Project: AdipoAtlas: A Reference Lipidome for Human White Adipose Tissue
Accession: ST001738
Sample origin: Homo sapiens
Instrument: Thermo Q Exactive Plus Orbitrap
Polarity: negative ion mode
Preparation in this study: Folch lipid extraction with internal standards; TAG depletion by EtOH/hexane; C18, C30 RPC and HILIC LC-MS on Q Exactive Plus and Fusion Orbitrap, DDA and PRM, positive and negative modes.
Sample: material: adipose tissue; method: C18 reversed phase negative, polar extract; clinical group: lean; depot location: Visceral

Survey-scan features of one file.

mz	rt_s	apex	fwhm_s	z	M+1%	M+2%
206.973	399	6.9e5	10	-	-	-
566.346	400	9.5e5	15	1	30	6
634.334	400	1.2e5	16	1	32	-
702.321	400	5.1e4	16	1	33	-
485.338	401	2.4e5	10	1	25	-
386.291	405	4.2e5	10	1	23	-
478.294	405	8.4e4	12	-	-	-
178.978	405	9.3e5	4	-	-	-
376.262	405	8.5e4	10	1	27	-
288.936	413	1.0e5	20	-	-	-
242.943	416	1.1e6	93	-	-	-
271.228	416	7.3e4	11	-	-	-
310.931	418	5.9e5	219	-	-	-
417.286	419	3.8e4	10	-	-	-
373.260	420	3.8e4	8	-	-	-
301.217	421	1.0e5	8	1	26	-
178.978	421	9.1e5	4	-	-	-
167.837	424	7.0e4	114	-	-	-
206.973	425	6.1e5	175	-	-	-
387.156	425	4.5e4	7	-	-	-
524.336	425	2.3e5	14	1	27	-
226.963	427	8.1e4	358	-	-	-
285.207	427	6.9e4	9	-	-	-
304.914	429	2.4e5	434	-	-	-
242.943	431	1.1e6	20	-	-	-
436.283	431	1.5e5	12	1	22	-
168.836	431	4.2e4	108	-	-	-
166.924	433	9.7e4	558	-	-	-
303.244	435	3.6e4	10	-	-	-
654.409	436	8.8e4	8	1	23	-
356.924	437	5.3e4	61	-	-	-
178.978	438	7.7e5	5	-	-	-
653.406	438	2.4e5	8	-	-	-
526.351	439	7.3e4	19	-	-	-
390.268	439	4.3e4	9	-	-	-
465.301	441	3.6e4	9	-	-	-
377.237	444	3.4e4	9	-	-	-
701.427	445	1.6e5	9	-	-	-
692.401	445	6.3e4	9	-	-	-
693.394	445	4.1e4	8	-	-	-
178.978	446	7.3e5	4	-	-	-
655.422	447	7.6e5	9	1	41	10
691.398	447	1.4e5	9	-	-	-
702.430	447	7.6e4	8	1	25	-
718.417	447	3.8e4	8	1	41	-
462.299	448	5.1e4	12	-	-	-
554.346	448	4.1e4	15	-	-	-
388.307	449	5.2e4	9	-	-	-
178.978	452	7.3e5	3	-	-	-
242.943	452	1.2e6	21	-	-	-
583.256	452	1.0e5	9	1	35	-
552.367	452	4.2e4	16	-	-	-
310.931	456	6.7e5	62	-	-	-
650.868	456	8.6e4	104	-	-	-
243.953	456	5.5e4	109	-	-	-
299.259	456	3.9e4	9	-	-	-
396.891	457	7.5e4	378	-	-	-
288.937	459	1.1e5	45	-	-	-
178.978	460	7.2e5	6	-	-	-
288.937	463	9.8e4	6	-	-	-
356.130	464	3.7e4	9	-	-	-
134.865	464	8.2e5	82	-	-	-
297.243	465	4.6e4	13	-	-	-
164.927	468	2.8e5	443	-	-	-
191.946	468	1.1e5	437	-	-	-
465.322	468	3.8e4	11	-	-	-
712.839	469	3.7e4	88	-	-	-
226.918	469	4.4e4	255	-	-	-
327.233	473	4.5e5	9	1	24	-
271.228	473	8.1e4	27	1	18	-
395.220	474	3.6e4	8	-	-	-
356.924	474	5.6e4	60	-	-	-
134.865	477	7.9e5	4	-	-	-
695.416	477	7.5e4	9	1	46	-
404.302	477	3.8e4	8	-	-	-
393.214	478	7.8e4	9	1	19	-
337.275	482	4.9e4	8	-	-	-
178.978	483	6.5e5	9	-	-	-
697.432	483	2.2e5	8	1	46	-
743.438	484	5.2e4	9	1	54	-
733.409	486	4.0e4	9	-	-	-
310.931	487	6.6e5	6	-	-	-
636.349	487	3.7e4	11	-	-	-
568.362	488	2.4e5	15	1	33	-
178.978	489	6.6e5	17	-	-	-
416.302	493	1.2e5	9	1	26	-
406.273	493	5.0e4	9	-	-	-
502.427	493	5.5e4	10	1	41	-
299.259	494	5.2e4	9	1	27	-
501.178	495	4.0e4	8	-	-	-
303.233	496	1.1e6	9	1	18	2
134.865	496	8.9e5	21	-	-	-
433.191	496	5.8e4	8	1	26	-
439.208	496	4.2e4	8	-	-	-
637.153	496	3.7e4	8	-	-	-
371.220	497	7.2e4	9	-	-	-
134.865	498	9.2e5	3	-	-	-
288.936	502	1.1e5	29	-	-	-
242.943	503	1.2e6	42	-	-	-
644.851	504	6.9e4	109	-	-	-
666.842	505	3.5e4	15	-	-	-
297.243	505	9.3e4	10	-	-	-
718.856	505	4.1e4	104	-	-	-
430.263	505	3.6e4	8	-	-	-
178.978	507	6.5e5	17	-	-	-
279.244	507	8.3e4	9	-	-	-
288.936	507	1.0e5	4	-	-	-
413.212	513	4.7e4	10	-	-	-
441.207	513	3.8e4	8	-	-	-
134.865	514	1.1e6	18	-	-	-
158.975	514	8.8e5	6	-	-	-
704.337	514	8.9e4	16	1	34	-
408.161	514	8.0e4	10	1	23	-
545.166	514	4.4e4	8	-	-	-
636.349	515	1.6e5	16	1	35	-
772.324	515	4.4e4	14	1	34	-
409.191	515	4.1e4	10	-	-	-
461.201	515	3.8e4	10	-	-	-
279.233	516	2.0e5	10	1	19	-
349.242	516	1.2e5	8	1	20	-
329.249	516	7.5e4	10	1	29	-
477.178	516	4.4e4	10	1	28	-
613.153	517	4.7e4	10	-	-	-
529.248	520	6.5e4	17	1	33	-
305.260	520	5.9e4	9	1	21	-
419.180	521	9.9e4	10	1	29	-
480.309	522	8.3e4	12	1	28	-
737.427	522	3.9e4	6	1	40	-
504.442	523	6.4e4	9	1	38	-
178.978	523	6.3e5	32	-	-	-
739.443	524	5.3e4	8	1	62	-
242.943	526	1.2e6	15	-	-	-
396.218	526	5.4e5	9	1	23	3
527.233	542	4.8e4	9	-	-	-
248.960	543	1.1e6	148	-	-	-
172.958	543	5.5e4	8	-	-	-
516.442	545	2.2e5	10	1	34	8
474.380	545	1.0e5	10	1	33	-
329.249	548	5.6e4	9	-	-	-
299.259	549	4.8e4	9	-	-	-
327.921	549	4.5e4	83	-	-	-
419.180	550	6.2e4	9	1	32	-
511.292	550	3.5e4	9	-	-	-
539.102	554	4.9e4	9	-	-	-
176.960	557	5.6e4	721	-	-	-
313.238	557	4.2e4	11	-	-	-
443.210	558	8.8e4	9	-	-	-
509.190	558	7.1e4	9	-	-	-
447.909	558	4.4e4	84	-	-	-
592.837	558	3.4e4	43	-	-	-
134.865	559	9.8e5	44	-	-	-
426.343	559	4.0e4	5	-	-	-
498.847	560	3.9e4	71	-	-	-
363.941	560	3.9e4	80	-	-	-
780.826	560	3.5e4	21	-	-	-
650.868	561	1.2e5	75	-	-	-
470.365	561	7.8e4	9	1	34	-
443.349	561	6.2e4	10	-	-	-
561.252	561	3.5e4	10	-	-	-
424.912	561	7.8e4	78	-	-	-
566.903	561	4.1e4	75	-	-	-
428.365	562	2.3e5	10	1	10	-
560.886	562	5.3e4	77	-	-	-
666.842	562	3.7e4	63	-	-	-
644.851	562	9.0e4	76	-	-	-
134.865	563	1.0e6	5	-	-	-
341.306	563	5.7e5	9	1	21	-
582.881	563	2.4e5	77	-	-	-
248.900	563	1.0e5	576	-	-	-
216.937	563	6.5e4	86	-	-	-
718.855	563	6.4e4	44	-	-	-
521.329	563	6.0e4	6	-	-	-
712.839	563	5.7e4	63	-	-	-
786.843	563	3.5e4	54	-	-	-
628.873	563	3.5e4	29	-	-	-
576.864	564	1.5e5	78	-	-	-
409.293	564	6.7e4	9	1	24	-
536.884	564	5.2e4	81	-	-	-
495.351	564	4.3e4	9	-	-	-
515.897	564	3.9e4	73	-	-	-
598.855	565	5.3e4	78	-	-	-
364.938	565	4.2e4	80	-	-	-
440.889	566	2.1e5	80	-	-	-
405.268	566	1.3e5	10	-	-	-
656.885	566	5.7e4	74	-	-	-
640.839	566	4.7e4	68	-	-	-
154.919	566	5.2e4	373	-	-	-
311.934	567	5.6e4	86	-	-	-
530.867	568	7.2e4	77	-	-	-
228.963	568	6.7e4	229	-	-	-
296.890	568	6.3e4	89	-	-	-
401.925	568	4.7e4	78	-	-	-
514.893	569	3.5e5	79	-	-	-
520.849	569	5.8e4	72	-	-	-
180.973	570	4.9e5	394	-	-	-
444.891	570	4.6e4	82	-	-	-
436.877	571	1.2e5	81	-	-	-
464.314	571	1.2e5	11	1	30	-
402.885	571	4.4e4	157	-	-	-
295.954	571	3.8e4	25	-	-	-
438.874	571	4.4e4	81	-	-	-
566.834	571	4.3e4	60	-	-	-
588.837	571	4.3e4	76	-	-	-
296.951	572	3.8e4	86	-	-	-
463.896	572	3.6e4	70	-	-	-
121.944	574	3.5e4	196	-	-	-
498.916	575	5.2e4	79	-	-	-
356.924	575	5.6e4	86	-	-	-
451.343	576	3.1e5	11	-	-	-
108.935	576	1.7e5	411	-	-	-
508.876	578	1.8e5	79	-	-	-
588.898	578	1.3e5	78	-	-	-
452.346	578	9.3e4	10	1	17	-
265.951	578	5.4e4	84	-	-	-
506.861	578	3.9e4	78	-	-	-
310.931	578	7.8e5	134	-	-	-
446.906	578	4.8e5	85	-	-	-
362.941	578	2.8e5	85	-	-	-
520.910	578	2.3e5	81	-	-	-
368.889	578	1.9e5	86	-	-	-
288.936	578	1.3e5	81	-	-	-
442.894	578	1.2e5	83	-	-	-
510.881	578	9.0e4	81	-	-	-
572.852	578	8.0e4	65	-	-	-
492.899	578	6.8e4	77	-	-	-
379.922	578	6.8e4	81	-	-	-
578.869	578	6.6e4	70	-	-	-
601.216	578	5.8e4	8	1	33	-
298.887	578	4.6e4	78	-	-	-
656.825	578	3.4e4	60	-	-	-
333.938	579	6.9e4	89	-	-	-
376.903	579	5.6e4	157	-	-	-
604.872	579	4.0e4	72	-	-	-
352.912	580	6.2e4	80	-	-	-
372.901	580	1.5e5	406	-	-	-
504.864	580	1.2e5	76	-	-	-
146.966	580	1.1e5	205	-	-	-
232.764	580	1.1e5	43	-	-	-
234.761	580	8.0e4	40	-	-	-
430.928	580	7.9e4	81	-	-	-
370.887	580	6.4e4	85	-	-	-
197.963	580	6.2e4	196	-	-	-
395.908	580	5.4e4	80	-	-	-
302.899	580	5.3e4	203	-	-	-
228.903	580	4.2e4	71	-	-	-
469.913	580	3.5e4	67	-	-	-
364.878	580	3.4e4	78	-	-	-
374.906	581	1.5e5	197	-	-	-
495.351	582	4.4e4	10	-	-	-
284.925	583	4.3e4	79	-	-	-
230.766	584	1.1e5	41	-	-	-
559.205	585	8.8e4	10	-	-	-
170.833	589	5.5e4	35	-	-	-
407.317	590	8.5e5	9	1	27	4
475.304	591	2.5e5	9	1	34	-
215.868	591	6.2e4	78	-	-	-
139.040	591	6.2e4	10	-	-	-
601.250	591	3.4e4	9	-	-	-
178.978	591	6.2e5	49	-	-	-
543.292	591	2.4e5	9	1	31	-
611.279	591	1.4e5	9	1	36	-
679.266	591	7.9e4	9	-	-	-
673.249	591	5.6e4	9	1	35	-
533.263	591	5.1e4	9	1	33	-
747.254	591	4.4e4	8	-	-	-
288.936	592	9.3e4	17	-	-	-
605.262	592	4.9e4	7	1	33	-
741.237	592	4.2e4	9	-	-	-
331.264	592	5.0e4	11	-	-	-
242.943	594	1.2e6	28	-	-	-
421.245	594	2.7e5	9	1	23	11
519.143	594	9.0e4	10	1	24	80
489.232	594	3.7e4	8	-	-	-
389.212	599	5.1e4	8	-	-	-
134.865	599	1.1e6	36	-	-	-
559.295	599	7.3e4	9	-	-	-
467.337	599	4.2e4	9	1	34	-
417.207	599	3.9e4	10	-	-	-
527.323	599	3.8e4	10	1	31	-
384.161	600	1.0e5	9	-	-	-
725.128	600	4.0e4	11	-	-	-
651.123	600	4.0e4	9	-	-	-
385.191	601	3.9e4	9	-	-	-
134.865	601	9.2e5	3	-	-	-
437.201	601	4.3e4	10	-	-	-
453.178	602	4.5e4	10	-	-	-
437.240	603	1.0e5	8	1	22	-
589.153	603	6.8e4	11	-	-	-
657.141	603	4.0e4	10	-	-	-
158.975	604	1.1e6	6	-	-	-
521.165	604	5.2e4	10	-	-	-
313.078	604	3.6e4	10	-	-	-
164.927	606	2.1e5	9	-	-	-
255.233	606	1.9e5	12	1	20	-
134.865	607	1.0e6	6	-	-	-
101.934	607	8.4e4	16	-	-	-
100.933	608	6.0e5	5	-	-	-
488.377	608	1.1e5	4	-	-	-
160.974	608	4.7e4	23	-	-	-
488.371	608	4.3e4	10	-	-	-
560.326	608	4.1e4	9	-	-	-
602.373	609	7.6e5	10	-	-	-
481.367	609	4.2e5	9	-	-	-
146.961	609	1.9e5	889	-	-	-
532.421	609	7.2e4	9	-	-	-
507.392	609	6.4e4	9	-	-	-
540.357	609	6.2e4	9	-	-	-
444.396	609	5.8e4	8	-	-	-
489.379	609	3.5e4	6	-	-	-
557.386	610	1.3e5	9	1	23	-
128.959	610	3.7e4	33	-	-	-
467.390	611	5.3e4	9	-	-	-
479.194	611	8.7e4	11	1	45	-
449.364	611	7.1e4	8	1	35	-
683.156	611	5.6e4	12	1	44	-
122.101	611	5.3e4	8	-	-	-
893.773	611	4.6e4	7	1	62	-
724.646	611	3.5e4	7	-	-	-
134.865	612	1.1e6	8	-	-	-
115.921	612	7.8e5	5	-	-	-
556.383	612	4.0e5	10	-	-	-
468.386	612	2.0e5	10	1	34	-
411.206	612	1.1e5	10	1	29	-
547.181	612	9.9e4	9	1	41	-
482.370	612	5.4e4	9	-	-	-
395.229	612	5.2e4	10	1	34	-
558.359	612	5.0e4	10	-	-	-
600.378	612	4.1e4	11	-	-	-
630.326	612	3.7e4	8	-	-	-
603.376	612	2.9e5	9	1	21	4
156.981	612	7.5e4	24	-	-	-
493.353	612	3.6e4	8	-	-	-
615.168	613	1.1e5	11	1	38	-
101.934	613	8.7e4	12	-	-	-
463.216	613	5.4e4	13	-	-	-
349.236	613	3.8e4	12	-	-	-
327.254	613	4.0e4	11	1	28	-
281.248	614	5.6e5	10	-	-	-
282.252	614	1.9e5	10	1	13	-
417.223	615	3.5e4	10	-	-	-
410.176	616	8.0e4	13	-	-	-
751.143	616	4.4e4	15	1	47	-
444.369	617	2.6e5	9	1	28	-
559.295	617	7.5e4	10	1	33	-
434.340	617	5.5e4	8	-	-	-
677.139	617	3.7e4	5	1	40	-
299.259	617	3.7e4	13	-	-	-
415.228	618	3.6e4	11	-	-	-
440.374	618	4.5e4	9	-	-	-
491.320	622	3.5e4	11	-	-	-
497.308	625	7.0e4	9	-	-	-
432.865	625	3.8e4	94	-	-	-
310.931	627	7.6e5	17	-	-	-
481.281	630	5.1e4	10	-	-	-
417.337	633	6.0e4	9	-	-	-
435.348	634	3.9e4	11	-	-	-
168.836	640	3.8e4	73	-	-	-
228.903	641	5.4e4	117	-	-	-
134.875	641	3.7e4	90	-	-	-
407.317	645	6.5e4	12	-	-	-
452.346	645	4.6e4	19	-	-	-
599.368	646	3.6e4	9	-	-	-
167.837	646	4.6e4	87	-	-	-
225.897	647	4.9e4	88	-	-	-
217.865	647	3.6e4	87	-	-	-
465.304	648	7.1e5	9	1	30	5
451.343	648	1.7e5	19	-	-	-
533.292	648	1.2e5	10	1	39	-
173.926	648	5.9e4	110	-	-	-
170.833	648	4.9e4	84	-	-	-
136.872	648	4.8e4	88	-	-	-
539.359	648	4.6e4	9	-	-	-
178.978	648	4.8e5	98	-	-	-
394.892	648	9.2e4	114	-	-	-
505.336	648	7.4e4	9	1	33	-
425.306	648	7.4e4	10	-	-	-
673.383	648	5.6e4	8	1	46	-
601.279	648	4.4e4	9	1	31	-
947.589	651	4.5e4	9	-	-	-
383.317	653	2.0e5	10	1	25	-
459.327	653	5.2e4	10	-	-	-
164.927	654	2.7e5	324	-	-	-
494.357	660	7.2e4	10	-	-	-
215.868	660	5.0e4	85	-	-	-
232.915	661	1.5e5	119	-	-	-
493.353	662	2.2e5	9	-	-	-
649.384	662	3.5e4	10	-	-	-
243.953	662	4.6e4	84	-	-	-
545.226	663	7.9e4	10	1	36	24
506.861	664	4.5e4	107	-	-	-
169.833	665	4.3e4	88	-	-	-
308.916	665	1.2e5	116	-	-	-
121.944	667	4.5e4	92	-	-	-
256.955	668	6.9e4	92	-	-	-
234.912	668	5.3e4	119	-	-	-
259.934	669	6.2e4	115	-	-	-
539.359	669	6.8e4	9	-	-	-
356.924	669	6.5e4	113	-	-	-
440.889	670	2.2e5	110	-	-	-
300.902	670	1.5e5	116	-	-	-
